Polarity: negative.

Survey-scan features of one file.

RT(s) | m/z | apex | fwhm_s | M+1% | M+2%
277 | 777.251 | 1.5e1 | 4 | - | -
277 | 780.987 | 1.4e1 | 4 | - | -
278 | 693.122 | 6.0e1 | 5 | - | -
278 | 793.010 | 4.3e1 | 4 | - | -
278 | 975.245 | 4.3e1 | 3 | - | -
278 | 707.115 | 3.5e1 | 3 | - | -
278 | 445.084 | 3.2e1 | 3 | - | -
278 | 711.152 | 2.4e1 | 4 | - | -
278 | 581.471 | 2.1e1 | 5 | - | -
278 | 724.074 | 1.9e1 | 4 | - | -
279 | 828.254 | 3.1e1 | 3 | - | -
279 | 725.082 | 2.5e1 | 2 | - | -
279 | 633.281 | 6.0e1 | 5 | 32 | -
279 | 907.339 | 2.9e1 | 4 | - | -
279 | 183.020 | 1.6e1 | 4 | - | -
279 | 623.191 | 1.3e1 | 5 | - | -
280 | 206.085 | 3.0e1 | 3 | - | -
280 | 164.074 | 2.0e1 | 4 | - | -
280 | 485.045 | 9.1e0 | 3 | - | -
281 | 174.886 | 8.0e0 | 6 | - | -
281 | 173.879 | 1.1e1 | 5 | - | -
282 | 359.156 | 6.6e1 | 4 | - | -
282 | 620.135 | 4.3e1 | 6 | - | -
282 | 262.866 | 1.1e1 | 5 | - | -
282 | 514.205 | 1.3e1 | 3 | - | -
283 | 510.206 | 2.7e1 | 4 | - | -
283 | 178.979 | 1.3e1 | 9 | - | -
283 | 433.213 | 9.1e0 | 5 | - | -
283 | 851.191 | 6.1e0 | 5 | - | -
284 | 510.194 | 3.4e1 | 5 | - | -
284 | 913.251 | 1.5e1 | 3 | - | -
284 | 100.938 | 9.5e0 | 7 | - | -
284 | 306.070 | 7.1e0 | 5 | - | -
285 | 405.185 | 1.2e1 | 5 | - | -
285 | 103.923 | 1.7e1 | 5 | - | -
285 | 161.052 | 1.0e1 | 4 | - | -
286 | 962.259 | 1.2e1 | 3 | - | -
286 | 162.888 | 6.1e0 | 5 | - | -
286 | 585.204 | 3.4e1 | 7 | - | -
286 | 102.952 | 2.9e1 | 14 | - | -
286 | 152.906 | 6.8e0 | 4 | - | -
287 | 206.978 | 1.5e1 | 9 | - | -
287 | 145.936 | 8.9e0 | 7 | - | -
287 | 534.171 | 4.4e1 | 4 | - | -
288 | 353.108 | 6.0e1 | 3 | - | -
288 | 698.155 | 1.9e1 | 4 | - | -
288 | 486.059 | 1.7e1 | 4 | - | -
288 | 517.068 | 3.2e1 | 3 | - | -
288 | 717.288 | 3.1e1 | 3 | 53 | -
288 | 535.177 | 2.6e1 | 7 | - | -
288 | 632.082 | 2.3e1 | 4 | - | -
288 | 560.079 | 2.1e1 | 4 | - | -
289 | 389.135 | 6.1e1 | 5 | - | -
289 | 179.061 | 2.2e1 | 4 | - | -
289 | 505.118 | 2.0e1 | 4 | - | -
290 | 783.190 | 1.6e1 | 3 | - | -
290 | 173.881 | 9.6e0 | 5 | - | -
290 | 100.934 | 8.1e0 | 4 | - | -
290 | 606.072 | 7.1e0 | 5 | - | -
290 | 838.115 | 2.7e1 | 5 | - | -
290 | 753.240 | 2.6e1 | 7 | - | -
290 | 565.042 | 2.1e1 | 4 | - | -
291 | 146.944 | 1.2e1 | 4 | - | -
291 | 492.113 | 1.1e1 | 4 | - | -
291 | 663.241 | 8.1e0 | 4 | - | -
291 | 610.030 | 4.8e1 | 4 | - | -
291 | 399.095 | 1.6e1 | 3 | - | -
292 | 815.214 | 1.8e1 | 2 | - | -
294 | 831.989 | 3.1e1 | 4 | - | -
294 | 163.043 | 6.2e1 | 3 | - | -
294 | 1466.168 | 4.7e1 | 3 | - | -
294 | 309.103 | 3.3e1 | 4 | - | -
294 | 394.008 | 2.4e1 | 2 | - | -
294 | 193.056 | 2.2e1 | 5 | - | -
294 | 757.053 | 1.8e1 | 4 | - | -
294 | 735.875 | 1.8e1 | 3 | - | -
295 | 147.049 | 6.8e1 | 4 | - | -
295 | 695.154 | 5.4e1 | 5 | - | -
295 | 178.068 | 4.8e1 | 5 | - | -
295 | 747.069 | 4.4e1 | 3 | - | -
295 | 1465.137 | 4.2e1 | 3 | - | -
295 | 166.067 | 3.9e1 | 4 | - | -
295 | 1125.059 | 3.6e1 | 3 | - | -
295 | 135.046 | 3.4e1 | 2 | - | -
295 | 407.129 | 2.5e1 | 2 | - | -
295 | 115.925 | 1.8e1 | 11 | - | -
295 | 595.145 | 1.6e1 | 4 | - | -
295 | 117.932 | 1.5e1 | 7 | - | -
295 | 710.133 | 1.3e1 | 5 | - | -
295 | 711.151 | 6.2e1 | 4 | - | -
295 | 445.122 | 5.6e1 | 6 | - | -
295 | 748.067 | 5.1e1 | 4 | 77 | -
295 | 768.052 | 4.1e1 | 3 | - | -
295 | 833.004 | 3.0e1 | 3 | - | -
295 | 238.053 | 2.5e1 | 3 | - | -
295 | 433.119 | 2.5e1 | 4 | - | -
295 | 820.035 | 1.3e1 | 4 | - | -
296 | 428.104 | 6.0e1 | 5 | - | -
296 | 357.142 | 5.6e1 | 3 | - | -
296 | 665.144 | 5.2e1 | 6 | - | -
296 | 1127.066 | 2.9e1 | 2 | - | -
296 | 477.080 | 2.7e1 | 4 | - | -
296 | 819.229 | 1.1e1 | 5 | - | -
297 | 467.176 | 5.3e1 | 4 | - | -
297 | 454.019 | 1.2e1 | 3 | - | -
297 | 493.216 | 1.3e1 | 3 | - | -
297 | 538.930 | 5.1e0 | 4 | - | -
298 | 1044.203 | 6.2e1 | 4 | - | -
298 | 1063.226 | 2.5e1 | 4 | - | -
299 | 533.174 | 4.9e1 | 5 | - | -
299 | 494.094 | 5.1e1 | 3 | - | -
299 | 813.317 | 3.2e1 | 4 | 69 | -
300 | 517.141 | 4.8e1 | 4 | - | -
300 | 222.060 | 4.3e1 | 7 | - | -
300 | 143.956 | 3.8e1 | 5 | - | -
300 | 307.173 | 3.3e1 | 5 | - | -
300 | 736.107 | 1.9e1 | 4 | - | -
300 | 134.019 | 1.4e1 | 4 | - | -
300 | 807.270 | 1.4e1 | 2 | - | -
300 | 609.204 | 8.5e0 | 3 | - | -
300 | 387.141 | 1.2e1 | 4 | - | -
302 | 494.087 | 6.3e1 | 4 | - | -
302 | 607.198 | 1.3e1 | 3 | - | -
303 | 701.112 | 1.7e1 | 4 | - | -
303 | 752.291 | 9.1e0 | 4 | - | -
303 | 190.930 | 7.7e0 | 6 | - | -
304 | 100.937 | 8.8e0 | 5 | - | -
305 | 173.876 | 1.9e1 | 8 | - | -
305 | 571.266 | 1.9e1 | 4 | - | -
305 | 134.992 | 1.2e1 | 7 | - | -
305 | 145.935 | 1.1e1 | 11 | - | -
306 | 676.303 | 2.3e1 | 4 | - | -
306 | 112.993 | 9.1e0 | 6 | - | -
306 | 580.216 | 2.2e1 | 4 | - | -
306 | 206.982 | 2.1e1 | 6 | - | -
306 | 119.053 | 1.6e1 | 4 | - | -
307 | 807.276 | 4.2e1 | 4 | - | -
307 | 103.924 | 1.7e1 | 5 | - | -
307 | 744.153 | 7.1e0 | 6 | - | -
307 | 748.062 | 5.1e0 | 5 | - | -
307 | 223.066 | 4.2e1 | 7 | - | -
307 | 732.069 | 1.3e1 | 7 | - | -
307 | 118.997 | 8.1e0 | 9 | - | -
307 | 658.088 | 5.1e0 | 3 | - | -
308 | 615.221 | 2.5e1 | 4 | - | -
308 | 827.303 | 5.1e0 | 5 | - | -
309 | 409.197 | 3.9e1 | 4 | - | -
309 | 657.115 | 3.6e1 | 3 | - | -
309 | 115.921 | 1.5e1 | 2 | - | -
309 | 591.182 | 5.9e1 | 4 | - | -
309 | 137.011 | 4.6e1 | 7 | - | -
309 | 401.133 | 1.2e1 | 3 | - | -
310 | 831.240 | 2.8e1 | 5 | - | -
310 | 514.121 | 2.0e1 | 7 | - | -
310 | 134.988 | 8.7e0 | 4 | - | -
310 | 653.165 | 4.6e1 | 5 | - | -
310 | 102.951 | 3.1e1 | 3 | - | -
310 | 655.138 | 1.0e1 | 4 | - | -
311 | 802.216 | 5.9e1 | 3 | - | -
311 | 961.280 | 5.6e0 | 4 | - | -
311 | 898.129 | 6.3e1 | 3 | - | -
311 | 162.985 | 1.5e1 | 5 | - | -
312 | 632.075 | 1.4e1 | 5 | - | -
312 | 761.266 | 1.0e1 | 6 | - | -
313 | 353.112 | 3.0e1 | 3 | - | -
313 | 438.211 | 1.5e1 | 4 | - | -
313 | 117.932 | 1.4e1 | 6 | - | -
313 | 473.212 | 2.0e1 | 3 | - | -
313 | 100.936 | 1.2e1 | 6 | - | -
314 | 206.981 | 1.5e1 | 6 | - | -
314 | 134.992 | 1.0e1 | 4 | - | -
314 | 485.110 | 6.4e0 | 5 | - | -
314 | 429.202 | 8.1e0 | 5 | - | -
315 | 415.215 | 1.7e1 | 5 | - | -
315 | 223.062 | 3.1e1 | 7 | - | -
315 | 791.263 | 2.8e1 | 4 | - | -
315 | 536.320 | 1.1e1 | 4 | - | -
316 | 577.163 | 6.0e1 | 7 | - | -
316 | 842.160 | 1.6e1 | 6 | - | -
316 | 923.309 | 1.4e1 | 4 | - | -
316 | 121.032 | 1.9e1 | 2 | - | -
317 | 416.107 | 6.3e1 | 4 | - | -
317 | 500.161 | 4.4e1 | 4 | - | -
318 | 515.008 | 4.2e1 | 3 | - | -
318 | 414.092 | 3.4e1 | 6 | - | -
318 | 462.736 | 1.6e1 | 4 | - | -
318 | 628.989 | 1.6e1 | 3 | - | -
318 | 926.192 | 1.4e1 | 5 | - | -
318 | 479.671 | 6.1e0 | 4 | - | -
318 | 562.026 | 7.2e1 | 3 | - | -
318 | 577.015 | 5.9e1 | 6 | - | -
318 | 533.025 | 5.1e1 | 4 | - | -
318 | 559.016 | 2.6e1 | 4 | - | -
318 | 152.900 | 1.7e1 | 2 | - | -
319 | 482.085 | 3.7e1 | 3 | - | -
319 | 518.023 | 3.3e1 | 4 | - | -
319 | 947.190 | 3.2e1 | 3 | - | -
319 | 782.313 | 2.8e1 | 3 | - | -
319 | 942.238 | 1.8e1 | 3 | - | -
319 | 133.019 | 1.2e1 | 4 | - | -
320 | 484.081 | 9.3e0 | 4 | - | -
320 | 471.194 | 3.8e1 | 2 | 35 | -
320 | 206.978 | 1.3e1 | 5 | - | -
320 | 589.307 | 7.1e0 | 5 | - | -
321 | 759.252 | 5.5e1 | 7 | - | -
321 | 115.923 | 2.0e1 | 10 | - | -
322 | 773.173 | 1.8e1 | 3 | - | -
322 | 535.334 | 1.2e1 | 4 | - | -
322 | 679.155 | 1.0e1 | 9 | - | -
322 | 134.995 | 1.0e1 | 7 | - | -
322 | 772.134 | 9.9e0 | 5 | - | -
323 | 951.337 | 8.8e0 | 4 | - | -
323 | 730.030 | 8.3e0 | 7 | - | -
323 | 704.264 | 3.2e1 | 5 | 65 | -
324 | 700.232 | 4.8e1 | 3 | - | -
324 | 206.982 | 2.2e1 | 4 | - | -
324 | 746.256 | 1.4e1 | 5 | - | -
324 | 815.198 | 5.8e0 | 4 | - | -
324 | 218.877 | 5.0e0 | 3 | - | -
324 | 800.200 | 3.9e1 | 4 | - | -
324 | 102.951 | 3.2e1 | 13 | - | -
324 | 103.924 | 1.9e1 | 8 | - | -
324 | 502.180 | 7.1e0 | 3 | - | -
324 | 482.200 | 6.6e0 | 4 | - | -
325 | 621.226 | 3.2e1 | 4 | - | -
325 | 223.104 | 2.8e1 | 3 | - | -
325 | 687.193 | 1.4e1 | 2 | - | -
325 | 686.196 | 7.0e0 | 4 | - | -
326 | 419.098 | 6.7e1 | 3 | - | -
326 | 729.321 | 3.6e1 | 4 | - | -
326 | 747.291 | 1.2e1 | 5 | - | -
326 | 713.271 | 1.2e1 | 3 | - | -
326 | 736.103 | 5.9e1 | 5 | - | -
326 | 501.173 | 3.7e1 | 4 | - | -
326 | 146.941 | 1.9e1 | 5 | - | -
326 | 367.110 | 1.8e1 | 3 | - | -
326 | 183.014 | 1.4e1 | 3 | - | -
326 | 409.193 | 1.2e1 | 4 | - | -
326 | 730.047 | 9.1e0 | 10 | - | -
327 | 691.110 | 5.5e1 | 2 | - | -
327 | 137.012 | 4.5e1 | 97 | - | -
327 | 420.108 | 1.7e1 | 4 | - | -
327 | 100.936 | 1.4e1 | 7 | - | -
327 | 711.103 | 1.2e1 | 4 | - | -
327 | 841.293 | 7.1e0 | 5 | - | -
327 | 608.316 | 2.1e1 | 4 | - | -
327 | 173.880 | 1.3e1 | 6 | - | -
327 | 753.225 | 1.0e1 | 4 | - | -
328 | 737.093 | 2.4e1 | 4 | - | -
328 | 115.923 | 2.2e1 | 9 | - | -
329 | 146.938 | 1.9e1 | 5 | - | -
329 | 134.990 | 1.1e1 | 8 | - | -
329 | 479.120 | 3.1e1 | 4 | - | -
329 | 492.107 | 9.1e0 | 3 | - | -
329 | 133.013 | 8.7e0 | 4 | - | -
330 | 551.307 | 8.3e0 | 5 | - | -
330 | 172.870 | 8.1e0 | 3 | - | -
331 | 659.292 | 1.7e1 | 4 | - | -
331 | 162.984 | 1.3e1 | 4 | - | -
331 | 190.926 | 9.8e0 | 5 | - | -
332 | 478.087 | 2.5e1 | 5 | - | -
332 | 187.101 | 4.0e1 | 5 | - | -
333 | 144.928 | 1.0e1 | 10 | - | -
334 | 102.953 | 3.8e1 | 13 | - | -
334 | 206.979 | 2.2e1 | 13 | - | -
334 | 791.253 | 1.9e1 | 3 | - | -
334 | 749.275 | 7.1e0 | 3 | - | -
334 | 178.853 | 6.1e0 | 4 | - | -
335 | 183.018 | 2.0e1 | 6 | - | -
335 | 100.938 | 1.6e1 | 7 | - | -
335 | 162.985 | 1.4e1 | 6 | - | -
335 | 223.062 | 1.6e1 | 3 | - | -
335 | 145.932 | 1.2e1 | 10 | - | -
335 | 451.081 | 1.0e1 | 7 | - | -
336 | 146.944 | 1.4e1 | 10 | - | -
336 | 480.097 | 1.0e1 | 4 | - | -
336 | 385.169 | 5.1e0 | 4 | - | -
337 | 217.865 | 8.1e0 | 8 | - | -
337 | 677.146 | 2.4e1 | 7 | - | -
337 | 631.274 | 8.3e0 | 6 | - | -
337 | 101.945 | 6.4e0 | 6 | - | -
338 | 174.880 | 1.5e1 | 3 | - | -
338 | 819.251 | 7.2e0 | 4 | - | -
338 | 624.192 | 6.1e0 | 7 | - | -
338 | 469.809 | 5.1e0 | 5 | - | -
338 | 613.250 | 5.1e0 | 5 | - | -
339 | 593.154 | 1.7e1 | 4 | - | -
339 | 451.220 | 7.5e0 | 4 | - | -
339 | 387.164 | 2.4e1 | 5 | - | -
339 | 523.347 | 1.7e1 | 4 | - | -
339 | 178.983 | 1.3e1 | 3 | - | -
340 | 746.261 | 9.9e0 | 6 | - | -
340 | 569.254 | 9.3e0 | 5 | - | -
340 | 519.314 | 8.1e0 | 3 | - | -
340 | 118.993 | 6.1e0 | 5 | - | -
340 | 845.283 | 6.1e0 | 3 | - | -
340 | 225.120 | 3.1e1 | 4 | - | -
340 | 118.999 | 6.1e0 | 5 | - | -
340 | 624.209 | 5.7e0 | 5 | - | -
340 | 187.982 | 5.1e0 | 4 | - | -
341 | 181.126 | 1.2e1 | 4 | - | -
342 | 103.922 | 1.8e1 | 8 | - | -
342 | 478.103 | 7.3e0 | 4 | - | -
342 | 746.288 | 1.0e1 | 4 | - | -
344 | 543.177 | 3.3e1 | 8 | 33 | -
344 | 117.933 | 1.9e1 | 8 | - | -
344 | 647.242 | 6.4e0 | 5 | - | -
344 | 494.111 | 6.8e1 | 3 | - | -
344 | 162.984 | 1.0e1 | 2 | - | -
344 | 462.117 | 9.0e0 | 2 | - | -
345 | 329.123 | 8.1e0 | 2 | - | -
345 | 218.872 | 5.1e0 | 5 | - | -
345 | 368.106 | 1.8e1 | 3 | - | -
345 | 495.127 | 1.3e1 | 3 | - | -
345 | 1237.271 | 1.3e1 | 2 | - | -
345 | 546.113 | 1.1e1 | 5 | - | -
345 | 624.164 | 1.1e1 | 4 | - | -
345 | 595.120 | 7.1e0 | 4 | - | -
346 | 708.133 | 2.5e1 | 5 | - | -
346 | 607.146 | 1.0e1 | 5 | - | -
346 | 659.103 | 7.1e0 | 4 | - | -
346 | 554.115 | 3.8e1 | 4 | - | -
346 | 190.928 | 1.1e1 | 4 | - | -
347 | 807.316 | 5.1e1 | 5 | - | -
347 | 795.320 | 1.0e1 | 2 | - | -
347 | 763.321 | 1.8e1 | 3 | - | -
347 | 628.122 | 1.6e1 | 4 | - | -
347 | 805.239 | 1.5e1 | 4 | - | -
348 | 162.992 | 1.2e1 | 3 | - | -
348 | 146.944 | 1.9e1 | 12 | - | -
349 | 427.168 | 2.5e1 | 6 | - | -
349 | 206.976 | 2.3e1 | 6 | - | -
349 | 262.858 | 1.4e1 | 6 | - | -
350 | 757.212 | 5.1e0 | 3 | - | -
350 | 117.927 | 1.0e1 | 8 | - | -
350 | 507.274 | 7.1e0 | 3 | - | -
351 | 145.934 | 1.2e1 | 6 | - | -
351 | 118.998 | 8.1e0 | 7 | - | -
352 | 745.278 | 1.2e1 | 6 | - | -
352 | 146.939 | 1.7e1 | 4 | - | -
352 | 524.078 | 1.4e1 | 5 | - | -
352 | 546.108 | 1.4e1 | 4 | - | -
353 | 803.283 | 2.5e1 | 5 | - | -
353 | 519.318 | 2.0e1 | 2 | - | -
353 | 179.109 | 1.8e1 | 5 | - | -
353 | 451.224 | 5.9e1 | 6 | - | -
353 | 465.108 | 5.2e1 | 3 | - | -
353 | 736.087 | 8.1e0 | 3 | - | -
353 | 135.122 | 5.1e0 | 3 | - | -
354 | 635.249 | 3.1e1 | 6 | - | -
354 | 409.215 | 1.8e1 | 3 | - | -
354 | 649.265 | 1.1e1 | 4 | - | -
354 | 101.942 | 9.1e0 | 3 | - | -
355 | 218.873 | 1.2e1 | 5 | - | -
355 | 100.935 | 1.8e1 | 18 | - | -
356 | 621.340 | 1.5e1 | 3 | - | -
357 | 519.325 | 4.3e1 | 5 | - | -
357 | 543.175 | 6.1e0 | 3 | - | -
357 | 521.128 | 1.6e1 | 3 | - | -
358 | 206.978 | 1.8e1 | 10 | - | -
358 | 430.121 | 4.5e1 | 6 | - | -
359 | 603.238 | 2.2e1 | 4 | - | -
359 | 117.929 | 1.3e1 | 4 | - | -
359 | 591.176 | 6.2e1 | 3 | 48 | -
359 | 329.118 | 2.7e1 | 3 | - | -
360 | 645.266 | 3.1e1 | 8 | - | -
360 | 571.042 | 4.3e1 | 7 | - | -
360 | 1012.149 | 2.5e1 | 5 | - | -
360 | 336.048 | 2.5e1 | 5 | - | -
360 | 717.190 | 2.2e1 | 5 | - | -
360 | 875.303 | 1.6e1 | 4 | - | -
361 | 578.044 | 5.9e1 | 7 | - | -
361 | 518.087 | 5.4e1 | 6 | - | -
361 | 248.852 | 3.8e1 | 4 | - | -
361 | 627.004 | 3.4e1 | 3 | - | -
361 | 874.267 | 2.1e1 | 4 | - | -
361 | 481.126 | 6.7e1 | 3 | - | -
361 | 1011.161 | 6.7e1 | 5 | - | -
361 | 969.225 | 6.3e1 | 3 | - | -
361 | 1484.284 | 5.6e1 | 4 | 82 | -
361 | 991.200 | 5.3e1 | 4 | - | -
361 | 1097.388 | 3.1e1 | 4 | - | -
361 | 344.918 | 1.8e1 | 2 | - | -
361 | 1050.406 | 1.4e1 | 2 | - | -
361 | 345.910 | 1.2e1 | 5 | - | -
362 | 969.235 | 6.5e1 | 4 | 48 | -
362 | 1022.137 | 6.5e1 | 5 | - | -
362 | 474.100 | 5.3e1 | 6 | - | -
362 | 580.037 | 3.0e1 | 4 | - | -
362 | 643.022 | 2.8e1 | 3 | - | -
362 | 572.047 | 2.8e1 | 5 | - | -
362 | 530.024 | 2.4e1 | 3 | - | -
362 | 444.109 | 2.3e1 | 5 | - | -
362 | 619.307 | 1.9e1 | 4 | - | -
362 | 1502.268 | 1.5e1 | 3 | - | -
362 | 691.967 | 5.4e1 | 5 | - | -
362 | 544.104 | 3.5e1 | 6 | - | -
362 | 226.881 | 3.4e1 | 4 | - | -
362 | 152.901 | 3.3e1 | 4 | - | -
362 | 560.088 | 2.8e1 | 4 | - | -
